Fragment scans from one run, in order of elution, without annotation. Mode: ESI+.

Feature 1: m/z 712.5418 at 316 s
(712.5444 999) / (701.5743 71) / (701.5414 35) / (700.4982 111) / (664.4754 115) / (653.4783 52) / (540.4744 57) / (518.4915 131) / (500.4798 48) / (184.0738 128)

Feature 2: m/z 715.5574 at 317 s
(708.5919 58) / (708.5661 73) / (707.5703 999) / (664.5056 42) / (664.4724 235) / (648.5084 206) / (648.4670 56) / (540.4722 218) / (524.4961 262) / (184.0763 89)

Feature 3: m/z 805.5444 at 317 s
(805.5467 999) / (746.4922 34) / (723.6121 42) / (723.5419 837) / (664.4714 248) / (540.4756 130)

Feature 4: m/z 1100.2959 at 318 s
(1100.2988 999) / (864.5153 28) / (775.4825 40) / (724.5446 292) / (723.5383 502) / (697.5197 42) / (665.4728 35) / (664.4673 136) / (540.4758 41)

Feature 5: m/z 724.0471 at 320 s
(724.0456 104) / (665.4714 999) / (664.4696 568) / (541.4799 568) / (540.4762 461)

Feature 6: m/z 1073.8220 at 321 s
(1073.8157 536) / (724.5397 144) / (723.5422 999) / (664.4664 134) / (540.4794 74)

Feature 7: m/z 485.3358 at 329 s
(485.3384 999) / (468.3102 75) / (467.3547 75) / (59.0651 36)

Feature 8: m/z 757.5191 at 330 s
(727.5200 999) / (726.4970 189) / (712.5626 312) / (711.5495 561) / (698.4722 185) / (528.3220 215) / (186.0735 223) / (185.1000 127) / (185.0799 318) / (184.0761 969)

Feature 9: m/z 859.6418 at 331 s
(859.6367 268) / (799.4977 74) / (469.3795 69) / (469.3586 132) / (469.3302 82) / (413.2679 999)

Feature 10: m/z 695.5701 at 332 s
(695.5656 999) / (693.3915 16) / (636.4928 327) / (580.5865 26) / (580.5533 24) / (580.5265 39) / (512.5251 26) / (512.5005 174) / (482.4998 51)

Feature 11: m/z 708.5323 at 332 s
(708.5326 999) / (679.4856 9) / (668.4126 9) / (649.4928 26) / (525.5033 70) / (506.5150 34) / (506.4984 98) / (488.5028 11) / (488.4757 37) / (88.1087 10)

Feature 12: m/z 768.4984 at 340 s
(768.4977 999) / (752.5332 9) / (750.5427 7) / (739.0332 8) / (709.5148 12) / (709.4205 138) / (585.4255 8) / (547.4691 7) / (184.0732 115) / (162.9549 9)

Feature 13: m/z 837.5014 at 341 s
(837.4984 999) / (793.5049 25) / (779.5438 30) / (777.5170 40) / (752.5204 585) / (693.4485 103) / (577.5242 93) / (569.4552 61) / (547.4866 34)

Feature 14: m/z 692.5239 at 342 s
(692.5181 999) / (674.5493 19) / (185.0750 35) / (184.0732 290)

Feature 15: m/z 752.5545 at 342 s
(750.1290 58) / (693.4478 999) / (569.4559 718) / (547.4719 192) / (146.9825 84)

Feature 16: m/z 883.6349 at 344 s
(883.6328 999) / (823.5513 49) / (823.5191 153) / (782.5790 17) / (778.5397 13) / (725.5512 21) / (720.4460 12) / (720.4252 14) / (304.0264 18) / (100.1114 65)

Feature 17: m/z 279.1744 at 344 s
(219.0883 73) / (219.0557 156) / (219.0185 41) / (205.0861 83) / (201.0460 599) / (173.0516 46) / (159.0319 501) / (158.9956 325) / (149.0237 999) / (98.9761 748)

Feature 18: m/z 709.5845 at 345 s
(709.5829 999) / (650.5059 268) / (526.5178 156) / (496.5006 12) / (184.0735 19)

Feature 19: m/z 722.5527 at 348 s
(722.5490 999) / (720.2382 16) / (693.5159 16) / (693.0128 61) / (682.4461 34) / (520.5071 81) / (502.5010 75) / (462.8001 15) / (280.2620 23) / (184.0727 32)

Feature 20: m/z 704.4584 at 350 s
(702.3309 66) / (686.5707 107) / (185.0756 403) / (184.0732 999) / (124.9997 63)

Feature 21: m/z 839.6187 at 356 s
(781.5602 999) / (780.5589 76) / (779.5031 60) / (756.5552 429) / (654.5562 82) / (184.0738 164)

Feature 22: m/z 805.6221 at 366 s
(802.9882 80) / (782.5623 91) / (746.4830 999) / (745.4628 62) / (622.4882 878) / (621.4857 134) / (600.5029 109) / (184.0727 284) / (146.9821 59)

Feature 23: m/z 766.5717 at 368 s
(766.5673 999) / (625.5134 105) / (624.5076 16) / (623.5078 8) / (583.4681 8) / (581.5440 66) / (580.5403 16) / (579.5325 11) / (185.0770 11) / (184.0730 132)

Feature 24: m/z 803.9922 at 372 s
(745.4806 999) / (621.4861 963) / (599.5053 77) / (184.0739 90) / (146.9835 41)

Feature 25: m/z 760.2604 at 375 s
(758.1506 99) / (186.0776 199) / (185.0760 450) / (184.0733 999) / (124.9999 51)

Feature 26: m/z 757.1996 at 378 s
(755.4603 108) / (184.0741 999) / (125.0005 50)

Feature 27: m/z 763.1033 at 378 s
(763.1064 142) / (761.5924 42) / (760.5937 57) / (759.5728 999) / (576.4864 49) / (187.0859 140) / (186.1010 76) / (186.0757 398) / (185.0771 544) / (184.0720 766)

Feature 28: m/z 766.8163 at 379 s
(764.2103 45) / (758.5704 486) / (625.5170 999) / (624.5016 51) / (581.5388 473) / (580.5504 60) / (580.5319 67) / (579.5295 127) / (184.0728 961)

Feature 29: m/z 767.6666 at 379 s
(760.5657 105) / (759.5709 999) / (758.5698 912) / (626.5193 940) / (625.5147 66) / (624.5224 55) / (582.5302 53) / (580.5381 111) / (185.0745 89) / (184.0722 753)

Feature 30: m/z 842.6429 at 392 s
(842.6369 220) / (784.5871 999) / (184.0732 106)

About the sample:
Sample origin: Homo sapiens
Material: plasma
Study: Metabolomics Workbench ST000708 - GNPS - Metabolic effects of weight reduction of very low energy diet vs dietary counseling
